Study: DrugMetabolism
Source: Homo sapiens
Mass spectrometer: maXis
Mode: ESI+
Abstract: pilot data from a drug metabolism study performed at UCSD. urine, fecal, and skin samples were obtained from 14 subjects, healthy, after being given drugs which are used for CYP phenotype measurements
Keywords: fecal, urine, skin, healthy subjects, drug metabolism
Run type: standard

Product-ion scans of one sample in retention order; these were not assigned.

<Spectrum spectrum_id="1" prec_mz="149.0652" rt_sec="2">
<mass>105.029 106.033 146.955 95.045 97.005 127.027 80.995 122.017 77.031 125.958</mass>
<intensity>100 10 5 4 3 3 3 3 3 2</intensity>
</Spectrum>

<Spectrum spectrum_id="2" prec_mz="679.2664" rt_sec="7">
<mass>365.137 337.104 366.138 338.098 366.168 282.101 302.164 498.484 209.066 388.802 497.727 531.132 302.917 155.028 337.048 365.197 570.931 635.861 519.796 340.116 484.963 620.962 567.742 590.127 640.544 389.001</mass>
<intensity>100 33 24 13 10 5 4 4 4 4 4 4 4 4 3 3 3 3 3 3 3 3 3 3 2 2</intensity>
</Spectrum>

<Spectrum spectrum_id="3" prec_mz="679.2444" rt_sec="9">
<mass>365.138 337.103 366.139 367.140 622.030 519.055 397.039 567.830 339.105 536.376 626.807 478.397 523.962 547.068 280.018 288.232 594.144 626.032 317.996 558.018 338.110 424.926 500.994 515.906 529.371 586.063 637.359 438.128</mass>
<intensity>100 79 17 10 7 7 6 6 5 5 5 5 5 5 4 4 4 4 4 4 4 4 4 4 3 3 3 3</intensity>
</Spectrum>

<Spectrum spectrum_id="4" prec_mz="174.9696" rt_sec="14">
<mass>174.969 156.960</mass>
<intensity>100 12</intensity>
</Spectrum>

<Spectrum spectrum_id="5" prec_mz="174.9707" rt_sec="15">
<mass>174.969 156.966 149.010 167.018 151.003 105.029</mass>
<intensity>100 9 6 6 6 5</intensity>
</Spectrum>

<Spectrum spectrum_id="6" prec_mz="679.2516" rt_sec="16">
<mass>365.138 337.106 366.140 338.100 339.107 544.903 391.091 484.800 367.142 234.078 422.889 325.236 622.022 388.901 565.491 582.094 337.052 345.853 623.037 452.866 622.275 446.734 598.887 639.817</mass>
<intensity>100 71 36 10 8 6 5 5 5 5 5 4 4 4 4 4 3 3 3 3 3 3 3 3</intensity>
</Spectrum>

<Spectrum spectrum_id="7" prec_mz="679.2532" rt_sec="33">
<mass>365.137 337.104 366.139 338.107 368.150 523.167 495.434 485.028 565.945 568.785 563.668 556.457 492.512 354.958 337.051 327.980 545.250 447.008 564.019 339.089 365.737 508.293 619.891 516.851 356.981 367.136 481.155</mass>
<intensity>100 61 28 13 4 4 4 4 4 4 3 3 3 3 3 3 3 3 3 2 2 2 2 2 2 2 2</intensity>
</Spectrum>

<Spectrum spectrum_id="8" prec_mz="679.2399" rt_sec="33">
<mass>365.139 337.106 366.139 338.108 491.030 342.006 516.395 622.041 599.683 490.349 602.026 243.093 367.140 469.103 297.009 504.586 522.891 534.367 590.845 588.530 597.885 365.074 454.922 583.999</mass>
<intensity>100 53 24 10 7 6 6 5 5 5 4 4 4 4 3 3 3 3 3 3 3 3 3 3</intensity>
</Spectrum>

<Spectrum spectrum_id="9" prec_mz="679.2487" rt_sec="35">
<mass>365.138 337.103 366.138 338.103 367.146 365.235 605.363 511.016 336.804 287.073 526.941 318.960 335.079 215.023 407.061 426.949 494.763 429.406 337.734 453.032 541.901 395.028 622.020</mass>
<intensity>100 61 25 16 10 9 6 5 5 4 4 4 4 4 4 4 4 3 3 3 3 3 3</intensity>
</Spectrum>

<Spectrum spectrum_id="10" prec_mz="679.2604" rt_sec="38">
<mass>365.138 337.106 366.136 338.106 367.114 365.247 363.008 573.571 519.333 368.660 467.944 580.887 167.052 364.905 569.860 442.997 487.516 505.708 635.086 484.906 337.788</mass>
<intensity>100 53 25 9 4 4 4 4 4 3 3 3 3 3 3 3 3 3 3 2 2</intensity>
</Spectrum>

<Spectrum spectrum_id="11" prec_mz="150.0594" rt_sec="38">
<mass>150.059 105.027 122.021 91.935 131.997</mass>
<intensity>100 49 19 14 13</intensity>
</Spectrum>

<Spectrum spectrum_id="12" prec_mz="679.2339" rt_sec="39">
<mass>365.138 337.102 366.139 338.110 367.141 261.116 614.064 420.912 339.118 341.139 422.982 587.066 525.168 533.850 607.242 584.071 430.984 467.063 620.135 304.983 586.933 615.037 513.002 417.976 446.872 484.129 490.880 608.308</mass>
<intensity>100 42 18 9 8 4 4 3 3 3 3 3 3 3 3 3 2 2 2 2 2 2 2 2 2 2 2 2</intensity>
</Spectrum>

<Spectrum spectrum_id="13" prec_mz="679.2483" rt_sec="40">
<mass>365.136 337.102 366.140 338.108 366.102 367.140 449.963 533.462 668.002 518.949 560.837 506.552 552.441 338.143 340.372 361.020 637.329 329.088 636.758 488.935 622.961</mass>
<intensity>100 39 15 8 4 3 3 3 3 3 3 3 3 3 3 3 3 2 2 2 2</intensity>
</Spectrum>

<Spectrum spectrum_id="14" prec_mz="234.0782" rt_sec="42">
<mass>107.942 220.960 105.027 87.039 176.975 207.045 142.940 178.987 163.028 147.939 181.946 178.946</mass>
<intensity>100 97 85 82 79 79 76 74 68 53 53 47</intensity>
</Spectrum>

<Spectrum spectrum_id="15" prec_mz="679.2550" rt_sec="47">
<mass>365.137 337.105 338.109 366.147 367.143 360.945 585.351 583.184 346.897 421.003 637.345 655.007 470.976 164.079 627.809 361.868 590.952 619.901 491.188 544.041 622.044</mass>
<intensity>100 94 25 12 6 6 6 5 4 4 4 4 4 4 4 3 3 3 3 3 3</intensity>
</Spectrum>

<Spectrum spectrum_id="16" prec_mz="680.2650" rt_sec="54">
<mass>365.135 337.103 366.142 338.097 339.117 585.940 622.029 307.802 183.069 589.271 479.902 609.081 246.981 449.823 667.006 346.926 392.043 367.145 460.777 319.197 568.787 478.815 544.789 558.128 567.044 296.871 457.984 492.736</mass>
<intensity>100 48 27 10 9 8 6 6 5 5 5 5 5 4 4 4 3 3 3 3 3 3 3 3 3 3 3 3</intensity>
</Spectrum>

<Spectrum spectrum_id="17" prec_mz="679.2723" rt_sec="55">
<mass>365.135 337.102 366.142 338.104 465.895 265.840 337.044 584.899 304.983 364.192 602.017 498.881 622.042 363.137 613.888 366.104 399.082 472.346 570.816 367.311 461.963 467.175 477.421 365.084 366.712</mass>
<intensity>100 43 28 8 6 5 5 5 5 5 4 4 4 4 4 4 4 4 4 3 3 3 3 3 3</intensity>
</Spectrum>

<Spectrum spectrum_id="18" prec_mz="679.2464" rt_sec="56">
<mass>365.135 337.102 366.139 338.112 367.142 335.216 546.488 537.933 558.406 330.088 368.155 244.086 565.581 550.486 583.959 365.220 366.057 368.379 586.235 362.418 365.952 416.048 546.706 584.972 666.858 367.066 367.200 602.012</mass>
<intensity>100 60 30 11 6 5 4 4 4 3 3 3 3 3 3 3 3 3 2 2 2 2 2 2 2 2 2 2</intensity>
</Spectrum>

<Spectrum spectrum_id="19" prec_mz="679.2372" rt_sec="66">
<mass>365.136 337.102 366.137 500.478 338.121 413.009 639.361 668.848 622.024 635.050 507.003 267.057 584.945 239.084 334.055 524.434 294.871 456.515 577.087 163.071 521.060 550.098 676.041</mass>
<intensity>100 59 20 5 5 4 4 4 4 4 3 3 3 3 3 3 2 2 2 2 2 2 2</intensity>
</Spectrum>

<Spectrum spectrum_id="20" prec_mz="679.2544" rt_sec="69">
<mass>365.136 337.106 366.142 338.106 339.112 330.082 400.898 528.906 233.078 340.040 440.964 475.969 527.459 336.928 624.029 354.892 469.032 444.086 627.913 225.963 362.270 542.459 594.990 388.906 550.508 573.859</mass>
<intensity>100 71 25 11 6 4 4 4 3 3 3 3 3 3 3 3 3 3 3 3 3 3 3 2 2 2</intensity>
</Spectrum>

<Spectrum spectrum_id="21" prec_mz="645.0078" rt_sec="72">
<mass>645.014 337.104 642.010 319.040 560.404 149.056 348.408 315.128 435.109 225.010 430.480 537.179 599.958 518.935 472.915 506.025 597.054 389.829 403.117 588.690</mass>
<intensity>100 68 25 23 21 18 17 17 15 15 14 14 14 13 13 13 13 12 12 11</intensity>
</Spectrum>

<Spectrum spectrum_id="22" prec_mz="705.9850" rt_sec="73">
<mass>644.012 705.977 366.141 365.137 645.013 646.015 386.054 365.206 622.028 389.203 367.145 681.860 678.969 656.279 521.869 616.054 558.014 665.364 365.048 580.925 458.845 568.944 576.783 522.949 536.889 689.958</mass>
<intensity>100 33 23 18 17 12 10 10 8 8 7 7 6 6 6 6 5 5 5 5 5 5 5 5 4 4</intensity>
</Spectrum>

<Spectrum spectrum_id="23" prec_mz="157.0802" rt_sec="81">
<mass>106.989 123.033 97.099 112.025 146.932 152.991 95.975 81.065 133.977 124.994 138.955 147.046 153.957 97.060 125.034</mass>
<intensity>100 89 83 74 69 69 66 57 57 54 51 51 51 49 49</intensity>
</Spectrum>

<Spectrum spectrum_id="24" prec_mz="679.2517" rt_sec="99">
<mass>365.136 337.107 366.143 338.115 521.929 365.198 461.060 367.133 486.359 491.050 389.104 491.010 587.532 504.478 586.359 233.080 592.282 436.950 478.052 586.970 520.909</mass>
<intensity>100 55 22 6 6 5 4 4 3 3 3 3 3 3 3 3 3 2 2 2 2</intensity>
</Spectrum>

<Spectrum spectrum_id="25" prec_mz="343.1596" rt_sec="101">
<mass>163.073 105.027 164.080 150.059 291.184 268.835 311.189 123.039 212.991 341.267 253.956 314.363 267.051 172.205 286.079</mass>
<intensity>100 19 13 5 5 4 4 3 3 3 3 3 2 2 2</intensity>
</Spectrum>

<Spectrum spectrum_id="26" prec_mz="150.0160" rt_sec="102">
<mass>150.014 105.030 122.021 128.019 131.998</mass>
<intensity>100 55 43 21 21</intensity>
</Spectrum>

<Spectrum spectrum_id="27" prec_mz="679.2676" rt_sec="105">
<mass>365.139 337.106 366.140 338.110 329.014 367.142 528.697 409.495 571.840 413.979 502.819 531.532 565.031 622.032 406.980 344.166 391.077 337.653</mass>
<intensity>100 77 25 15 5 4 4 4 4 3 3 3 3 3 3 3 3 2</intensity>
</Spectrum>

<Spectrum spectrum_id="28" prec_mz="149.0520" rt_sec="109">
<mass>105.032 108.973 146.035 124.996</mass>
<intensity>100 28 20 19</intensity>
</Spectrum>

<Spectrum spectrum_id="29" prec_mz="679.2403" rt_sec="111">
<mass>365.135 337.105 338.109 366.145 163.072 321.133 366.312 463.712 546.966 592.125 141.053 422.876 585.053 481.027 642.018 281.138 243.099 363.172 584.785</mass>
<intensity>100 32 20 14 5 5 4 4 4 3 3 3 3 3 2 2 2 2 2</intensity>
</Spectrum>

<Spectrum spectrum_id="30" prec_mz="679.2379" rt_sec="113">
<mass>365.137 337.105 366.136 338.112 565.551 367.140 366.177 611.979 519.001 527.486 550.945 397.090 490.287 336.232 500.956 295.962 620.486 515.123 480.922 512.919 523.915 560.867 425.255</mass>
<intensity>100 44 12 9 6 6 6 4 4 3 3 3 3 3 3 3 3 3 2 2 2 2 2</intensity>
</Spectrum>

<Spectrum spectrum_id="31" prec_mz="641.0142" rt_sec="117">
<mass>484.991 433.004 556.907 602.036 605.004 378.851 465.855 475.509 508.906 622.028 641.006 432.962 500.034 506.818 520.813 546.443 310.953 513.937 374.966 405.388 442.982 429.835 439.230</mass>
<intensity>100 92 79 76 76 68 68 63 63 63 58 55 55 50 50 50 47 47 45 45 45 42 42</intensity>
</Spectrum>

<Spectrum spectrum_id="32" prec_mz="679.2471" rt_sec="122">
<mass>365.136 337.105 366.142 338.109 523.939 376.954 337.014 367.139 622.018 565.014 627.766 461.508 339.112 259.164 607.215 389.054 338.832 467.112 508.463 585.801 608.881</mass>
<intensity>100 57 24 10 4 3 3 3 3 3 3 3 2 2 2 2 2 2 2 2 2</intensity>
</Spectrum>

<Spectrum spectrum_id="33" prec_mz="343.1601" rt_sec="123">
<mass>163.074 164.078 105.029 341.259 283.022 321.070 223.064 286.031 317.984 77.033 268.929 187.022 205.908 237.022 252.934 217.072</mass>
<intensity>100 20 16 8 7 6 5 4 4 4 4 4 3 3 3 3</intensity>
</Spectrum>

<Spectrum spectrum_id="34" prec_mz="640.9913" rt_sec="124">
<mass>461.126 602.025 334.103 360.899 463.005 562.532 223.064 469.090 509.812 639.114 446.910 496.023 606.299 581.906 612.990 609.322 390.133 81.064 324.053 344.939 365.135 493.039 558.999 564.513 608.544 452.458 626.725 325.204</mass>
<intensity>100 98 64 56 49 46 43 43 41 38 36 36 36 34 34 33 31 30 30 30 30 30 30 30 30 28 28 26</intensity>
</Spectrum>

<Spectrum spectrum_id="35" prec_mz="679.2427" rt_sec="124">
<mass>365.138 337.103 366.138 338.110 623.024 545.017 340.108 627.996 337.044 439.341 429.869 584.658 478.050 500.751 544.514 602.044 262.882 341.406 381.013 469.927 471.015 544.827 603.129</mass>
<intensity>100 61 30 8 4 4 4 4 4 3 3 3 3 3 2 2 2 2 2 2 2 2 2</intensity>
</Spectrum>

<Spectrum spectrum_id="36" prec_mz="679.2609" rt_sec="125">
<mass>365.137 337.104 366.138 338.109 339.112 367.140 610.011 334.094 365.205 323.041 619.985 658.039 553.519 399.073 435.053 541.094 233.017 375.187 421.122 194.088 668.003</mass>
<intensity>100 45 41 11 4 4 3 3 3 3 3 3 3 3 3 3 2 2 2 2 2</intensity>
</Spectrum>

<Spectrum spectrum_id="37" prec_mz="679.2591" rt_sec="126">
<mass>365.136 337.105 366.141 365.090 338.115 296.113 339.111 677.379 546.993 622.015 243.098 503.933 543.797 658.027 403.093 393.722 482.838 476.044 311.997 342.049 367.140 383.930 428.726 430.437 252.077 339.068 364.751 383.875</mass>
<intensity>100 52 20 9 9 7 6 5 5 4 4 4 4 4 3 3 3 3 3 3 3 3 3 3 2 2 2 2</intensity>
</Spectrum>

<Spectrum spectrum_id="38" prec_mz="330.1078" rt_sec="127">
<mass>149.057 268.111 184.062 312.095 138.053 330.112 166.050 285.899 269.104 301.139 138.034 230.009 120.043 165.050 253.088 290.977 326.933 122.057 132.987 209.031 149.032 260.066 284.104 200.067 231.959 286.112 185.061 215.057</mass>
<intensity>100 48 29 26 16 13 13 7 5 5 5 5 5 5 4 4 4 4 3 3 3 3 3 3 3 3 3 3</intensity>
</Spectrum>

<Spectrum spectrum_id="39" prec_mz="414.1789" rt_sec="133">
<mass>220.088 244.094 323.127 238.096 325.139 235.088 221.085 217.068 198.103 322.117 290.082 336.144 196.063 239.104 324.130 218.072 243.090 336.655 315.886 197.095 305.806 333.658 318.085 326.137 255.963 351.829 395.097 196.951</mass>
<intensity>100 85 51 42 28 25 19 18 14 11 10 9 9 8 8 7 6 6 5 5 5 5 4 4 4 4 4 4</intensity>
</Spectrum>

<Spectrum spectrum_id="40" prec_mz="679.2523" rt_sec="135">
<mass>365.136 337.106 366.136 338.106 367.141 374.927 298.086 595.916 282.909 496.421 427.102 471.135 496.459 560.976 365.199 516.848 534.891 587.513 322.909 417.364 379.017 506.909 669.012 367.318 488.998 549.009 337.177 363.704</mass>
<intensity>100 39 21 19 9 5 4 4 3 3 3 3 3 3 3 3 3 3 3 3 3 3 3 2 2 2 2 2</intensity>
</Spectrum>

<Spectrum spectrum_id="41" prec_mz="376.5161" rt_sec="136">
<mass>149.058 167.019 149.009 150.063 130.997 348.113 273.070 264.986 334.061 336.987 346.417 315.123 345.110 134.992 306.984 287.040 316.127 133.082 133.899 303.037 357.273 290.043 182.003 304.055 308.721 118.996 299.982 318.956</mass>
<intensity>100 27 26 17 13 8 5 4 4 4 4 4 4 4 4 3 3 3 3 3 3 3 3 3 3 3 3 3</intensity>
</Spectrum>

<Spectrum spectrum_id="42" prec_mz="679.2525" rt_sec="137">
<mass>365.135 337.107 366.138 338.106 367.143 493.113 442.994 365.085 492.966 557.549 578.021 508.001 337.758 541.353 336.945 531.081 366.739</mass>
<intensity>100 46 22 9 7 5 4 4 3 3 3 3 3 3 2 2 2</intensity>
</Spectrum>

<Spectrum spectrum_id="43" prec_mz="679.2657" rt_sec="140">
<mass>365.137 337.106 366.142 338.115 366.926 501.608 528.440 512.900 315.958 368.143 581.782 487.554 163.083 381.038 419.058 545.829 603.975 501.992 545.091 570.888 615.974 215.035 312.064 433.125 475.945 496.165</mass>
<intensity>100 45 13 7 4 4 4 4 3 3 3 3 3 3 3 3 3 2 2 2 2 2 2 2 2 2</intensity>
</Spectrum>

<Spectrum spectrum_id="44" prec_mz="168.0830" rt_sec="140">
<mass>168.083 84.954 162.004 143.991 128.036 98.953 102.966 120.979 140.086 104.977 151.019</mass>
<intensity>100 12 11 10 7 6 6 6 6 6 4</intensity>
</Spectrum>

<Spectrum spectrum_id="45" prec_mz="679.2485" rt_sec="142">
<mass>365.136 337.104 366.137 338.108 530.998 317.017 468.825 367.107 434.058 485.537 430.964 531.313 569.005 644.892 243.096 366.104 368.945 622.025 637.369 294.825 638.400</mass>
<intensity>100 41 12 8 4 4 3 3 3 3 2 2 2 2 2 2 2 2 2 2 2</intensity>
</Spectrum>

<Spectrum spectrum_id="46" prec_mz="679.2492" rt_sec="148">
<mass>365.136 337.107 366.142 338.107 340.942 339.106 463.102 542.245 399.978 365.810 456.515 465.439 435.991 534.432 489.955 498.126 586.114 160.132 365.073 380.921 665.033 622.984 312.991 338.227 545.010 608.180 616.889 367.139</mass>
<intensity>100 88 31 21 5 5 4 4 4 4 4 4 4 4 4 4 4 4 4 3 3 3 3 3 3 3 3 3</intensity>
</Spectrum>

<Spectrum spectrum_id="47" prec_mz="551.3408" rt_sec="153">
<mass>258.184 259.187 337.106 261.206 459.064 253.970 433.057 341.017 508.192 261.158 183.982 258.144 483.580 491.438 238.302 338.095 339.107 444.489 386.455 455.496 522.560 418.062 469.054 470.006 509.104 170.073 259.224 425.096</mass>
<intensity>100 26 15 14 4 4 4 4 4 4 3 3 3 3 3 3 3 3 3 3 3 3 3 3 3 3 3 3</intensity>
</Spectrum>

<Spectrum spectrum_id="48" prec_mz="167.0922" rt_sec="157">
<mass>152.068 84.955 167.092 162.002 153.075 143.991 137.079 150.048 84.930 144.043 119.095 155.039 121.090 136.070 125.981 145.009 149.100 157.018</mass>
<intensity>100 37 22 15 12 12 12 10 10 9 8 8 7 6 6 6 5 4</intensity>
</Spectrum>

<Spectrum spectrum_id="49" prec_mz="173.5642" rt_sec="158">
<mass>167.093 152.068 165.009 121.086 136.070 137.070 168.064 146.997 153.070 161.065 148.059 121.066 104.007 137.012 154.079 156.139 122.044 126.970</mass>
<intensity>100 86 30 20 12 9 7 7 6 5 4 4 4 4 4 4 3 3</intensity>
</Spectrum>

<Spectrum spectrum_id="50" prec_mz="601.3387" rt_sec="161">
<mass>301.174 302.169 407.049 533.030 365.135 301.227 552.653 286.155 414.100 367.043 371.944 388.889 276.901 487.427 541.345 261.105 360.962 538.016 551.853 558.311 406.026 483.966 510.805 560.950 300.143 287.198 337.100 417.094</mass>
<intensity>100 30 14 13 12 12 12 11 11 9 9 9 9 8 8 8 7 7 7 7 7 7 7 7 6 6 6 6</intensity>
</Spectrum>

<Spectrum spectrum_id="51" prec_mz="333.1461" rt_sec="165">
<mass>333.146 331.131 182.061 149.057 152.087 150.089 300.165 151.098 168.100 120.074 299.158 301.173 183.063 166.029 285.144 316.113 301.088 136.077 283.121 318.122 255.135 184.060 284.122 305.082 153.091 181.964 272.991 268.049</mass>
<intensity>100 40 38 16 15 12 9 5 5 4 3 2 2 2 2 2 2 2 2 2 1 1 1 1 1 1 1 1</intensity>
</Spectrum>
